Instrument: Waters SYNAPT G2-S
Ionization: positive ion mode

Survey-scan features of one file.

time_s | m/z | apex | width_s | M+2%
760 | 787.678 | 3.6e2 | 29 | -
761 | 489.290 | 4.6e2 | 10 | -
762 | 871.714 | 5.5e2 | 21 | -
762 | 355.287 | 4.7e2 | 8 | -
762 | 291.141 | 3.6e2 | 13 | -
763 | 311.296 | 6.0e2 | 8 | -
763 | 269.099 | 5.7e2 | 36 | -
763 | 782.604 | 4.3e2 | 14 | -
763 | 717.510 | 4.3e2 | 13 | -
763 | 173.078 | 4.2e2 | 41 | -
764 | 668.618 | 4.8e3 | 8 | 9
764 | 810.754 | 6.0e2 | 25 | -
764 | 311.294 | 5.8e2 | 32 | -
764 | 556.412 | 5.8e2 | 5 | -
764 | 818.671 | 4.7e2 | 25 | -
764 | 761.568 | 4.7e2 | 17 | -
764 | 781.091 | 4.5e2 | 15 | -
764 | 803.661 | 4.4e2 | 7 | -
764 | 1084.804 | 3.4e2 | 20 | -
765 | 395.168 | 4.9e2 | 19 | -
765 | 694.633 | 3.7e2 | 22 | -
765 | 872.717 | 3.5e2 | 31 | -
765 | 864.673 | 3.4e2 | 15 | -
766 | 103.956 | 5.1e2 | 51 | -
767 | 533.310 | 4.6e2 | 40 | -
767 | 808.729 | 4.4e2 | 25 | -
767 | 857.687 | 3.9e2 | 19 | -
768 | 304.302 | 6.6e2 | 8 | -
768 | 825.686 | 3.4e2 | 9 | -
769 | 803.650 | 5.6e2 | 27 | -
769 | 645.464 | 5.3e2 | 5 | -
769 | 231.252 | 4.1e2 | 22 | -
769 | 816.599 | 3.9e2 | 23 | -
769 | 921.727 | 3.7e2 | 23 | -
769 | 371.227 | 3.7e2 | 18 | -
770 | 638.607 | 1.2e3 | 9 | -
770 | 869.701 | 5.9e2 | 11 | -
770 | 836.771 | 5.5e2 | 6 | -
770 | 1040.774 | 4.9e2 | 9 | -
770 | 829.674 | 4.7e2 | 14 | -
